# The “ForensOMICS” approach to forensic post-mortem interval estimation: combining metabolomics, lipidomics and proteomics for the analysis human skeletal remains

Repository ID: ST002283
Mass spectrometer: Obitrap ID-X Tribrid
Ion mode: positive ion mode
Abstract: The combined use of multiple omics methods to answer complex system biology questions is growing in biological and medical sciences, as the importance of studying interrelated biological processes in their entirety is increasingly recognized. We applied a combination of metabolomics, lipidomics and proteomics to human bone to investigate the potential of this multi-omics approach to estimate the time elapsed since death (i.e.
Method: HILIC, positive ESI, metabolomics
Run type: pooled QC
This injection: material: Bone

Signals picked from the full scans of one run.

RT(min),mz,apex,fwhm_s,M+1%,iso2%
8.09,266.8416,6.5e4,2,-,-
8.09,114.8927,5.0e4,3,-,-
8.10,280.8181,1.0e5,8,-,-
8.10,190.9117,8.0e4,10,-,-
8.11,182.9848,3.1e5,2,-,-
8.11,159.9689,1.4e5,4,-,-
8.11,113.9635,9.9e4,2,-,-
8.11,532.7020,8.8e4,6,-,-
8.11,534.6997,6.0e4,7,-,-
8.13,241.9977,3.7e5,5,10,17
8.13,409.9208,7.8e4,5,-,-
8.13,397.8140,6.5e4,9,-,-
8.13,669.9456,5.7e4,9,-,-
8.14,254.1608,3.6e5,4,13,-
8.14,626.6918,2.2e5,5,8,60
8.14,710.6531,2.2e5,5,11,70
8.14,794.6143,2.1e5,4,14,71
8.14,173.4582,1.3e5,4,-,-
8.14,442.7960,1.3e5,8,-,-
8.14,962.5365,1.2e5,4,26,86
8.14,610.7178,9.8e4,7,-,-
8.14,528.7551,8.9e4,7,-,-
8.14,546.7273,8.3e4,5,-,-
8.14,358.8346,8.0e4,9,-,-
8.14,862.6011,7.8e4,6,-,-
8.14,636.3838,7.7e4,9,96,-
8.14,946.5623,7.0e4,5,-,-
8.14,882.5720,6.7e4,3,-,-
8.14,612.7163,6.4e4,7,-,-
8.14,864.5996,6.2e4,5,-,-
8.14,611.9036,5.8e4,3,-,-
8.14,798.6113,5.8e4,5,-,-
8.14,696.6778,5.6e4,7,-,-
8.14,481.7750,5.2e4,7,-,-
8.14,462.7665,5.1e4,6,-,-
8.15,526.7568,1.7e5,7,-,-
8.15,878.5752,1.6e5,3,24,86
8.15,124.9225,1.2e5,6,-,-
8.15,374.8090,9.1e4,5,-,-
8.15,778.6406,7.9e4,7,-,-
8.15,780.6390,7.4e4,6,-,-
8.15,146.1052,6.7e4,4,-,-
8.15,714.6499,5.6e4,3,-,-
8.16,126.0548,3.3e5,7,-,-
8.16,409.1836,1.9e5,8,19,-
8.16,585.2880,9.9e4,9,30,-
8.16,233.0783,9.7e4,7,-,-
8.16,614.3704,9.1e4,3,52,-
8.16,694.6792,9.1e4,7,-,-
8.16,680.4098,9.0e4,5,70,-
8.16,746.4490,8.7e4,6,65,-
8.16,321.1307,8.7e4,9,-,-
8.16,724.4359,8.5e4,6,91,-
8.16,131.1177,8.2e4,4,-,-
8.16,702.4229,8.1e4,6,57,-
8.16,277.1045,7.7e4,10,-,-
8.16,603.9062,7.5e4,6,-,-
8.16,735.9850,7.3e4,7,72,-
8.16,658.3969,7.1e4,8,76,-
8.16,768.4619,7.0e4,8,83,-
8.16,790.4750,6.9e4,8,-,-
8.16,268.1055,6.9e4,5,-,-
8.16,691.9581,6.8e4,5,62,-
8.16,173.4612,6.7e4,3,-,-
8.16,622.3681,6.7e4,5,47,-
8.16,592.3576,6.5e4,3,40,-
8.16,666.3939,5.4e4,3,-,-
8.16,582.3948,5.4e4,3,-,-
8.16,925.6207,5.2e4,2,-,-
8.16,212.0794,5.1e4,3,-,-
8.17,444.7942,5.3e4,8,-,-
8.18,354.8165,6.3e4,9,-,-
8.19,274.8730,2.1e5,9,-,-
8.20,280.1055,1.8e5,4,-,-
8.20,188.0704,1.5e5,6,14,-
8.20,205.0969,9.5e4,6,-,-
8.20,276.8711,5.1e4,9,-,-
8.21,313.8521,1.5e5,9,-,-
8.22,130.1588,3.3e5,12,-,-
8.22,242.1496,2.8e5,5,10,-
8.22,118.0860,2.5e5,11,-,-
8.22,747.5333,1.3e5,20,-,-
8.22,365.1575,1.2e5,9,-,-
8.22,689.4909,1.1e5,5,27,-
8.22,616.4578,6.2e4,9,-,-
8.22,297.1320,5.4e4,4,-,-
8.23,667.4782,8.5e4,27,-,-
8.23,172.1442,6.7e4,4,-,-
8.24,410.2036,8.7e4,5,-,-
8.24,258.8990,5.6e4,5,-,-
8.25,139.9877,3.7e5,2,-,-
8.25,141.9584,3.4e5,2,-,-
8.25,186.1122,2.5e5,5,10,-
8.25,184.9853,2.5e5,5,-,-
8.25,182.9849,1.5e5,2,-,-
8.25,141.9832,1.3e5,2,-,-
8.25,143.9588,1.0e5,2,-,-
8.25,186.9807,1.0e5,5,-,-
8.25,140.9955,9.2e4,4,-,-
8.25,303.8834,7.8e4,4,-,-
